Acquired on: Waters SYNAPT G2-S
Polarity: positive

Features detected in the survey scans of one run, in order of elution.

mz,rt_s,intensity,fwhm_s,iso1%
145.050,98,1.7e3,15,-
215.103,98,1.2e3,12,-
151.050,98,6.1e2,28,-
301.053,98,4.7e2,28,-
137.988,102,1.3e3,53,-
373.099,102,7.1e2,13,-
140.070,107,1.4e3,57,-
152.033,110,1.6e3,28,-
131.050,110,1.5e3,25,-
288.123,110,1.5e3,42,-
270.096,110,9.9e2,25,-
252.123,115,1.7e3,37,-
182.118,115,1.7e3,20,-
199.021,115,1.6e3,52,-
283.077,115,1.5e3,29,-
316.083,115,1.5e3,20,-
264.086,115,1.4e3,32,-
183.064,115,1.4e3,41,-
292.120,115,1.4e3,20,-
162.022,115,1.3e3,34,-
226.069,115,1.3e3,20,-
290.141,115,1.0e3,62,-
216.068,119,1.6e3,25,-
292.155,119,1.6e3,16,-
191.081,119,1.6e3,25,-
178.122,119,1.6e3,29,-
297.093,119,1.4e3,17,-
199.095,119,1.4e3,32,-
243.119,119,1.2e3,29,-
282.134,119,1.2e3,42,-
179.081,119,1.1e3,32,-
264.124,122,1.6e3,25,-
276.124,122,1.5e3,41,-
236.128,122,1.5e3,45,-
307.167,122,1.5e3,24,-
267.083,122,1.5e3,32,-
280.118,122,1.4e3,20,-
177.102,122,1.2e3,24,-
314.103,122,1.2e3,44,-
135.092,122,9.4e2,37,-
141.102,122,8.7e2,29,-
357.115,127,1.6e3,36,-
119.049,127,1.6e3,41,-
155.118,127,1.5e3,32,-
233.128,127,1.2e3,25,-
330.133,127,1.2e3,36,-
265.068,127,1.2e3,34,-
258.113,127,1.2e3,29,-
145.065,131,1.2e3,36,-
417.136,131,1.1e3,37,-
135.081,135,1.6e3,60,-
343.137,135,1.3e3,29,-
181.086,135,1.3e3,32,-
409.110,135,1.2e3,17,-
141.068,135,9.1e2,69,-
153.092,144,1.1e3,32,-
233.080,144,1.1e3,37,-
183.102,147,1.5e3,40,-
247.058,147,1.5e3,45,-
278.140,147,1.4e3,37,-
121.029,151,1.5e3,20,-
305.099,151,1.4e3,32,-
325.162,151,8.2e2,52,-
133.065,156,1.3e3,74,-
271.097,156,1.2e3,28,-
373.146,156,1.2e3,33,-
405.173,156,1.1e3,24,-
399.163,156,7.1e2,25,-
203.107,156,6.6e2,21,-
217.105,156,5.2e2,24,-
131.086,159,1.4e3,69,-
371.131,159,8.8e2,40,-
237.110,159,7.0e2,70,-
279.157,164,1.6e3,17,-
170.061,164,1.4e3,28,-
439.158,164,1.3e3,24,-
245.080,164,6.5e2,48,-
289.118,164,6.1e2,25,-
259.058,164,4.9e2,37,-
173.096,167,1.6e3,20,-
177.128,167,1.5e3,20,-
193.122,167,1.4e3,45,-
205.122,167,1.0e3,25,-
175.112,167,9.3e2,93,-
195.100,167,5.8e2,33,-
268.118,172,1.4e3,33,-
128.062,172,6.9e2,53,-
171.117,172,4.8e2,32,-
161.133,176,1.7e3,17,-
239.127,176,1.3e3,37,-
135.117,176,1.2e3,45,-
147.117,176,1.1e3,40,-
421.148,176,6.9e2,45,-
277.069,176,6.3e2,45,-
305.186,179,1.6e3,52,-
427.194,179,1.3e3,17,-
175.149,179,8.8e2,37,-
265.142,184,1.6e3,45,-
261.073,184,1.6e3,17,-
187.124,184,1.3e3,20,-
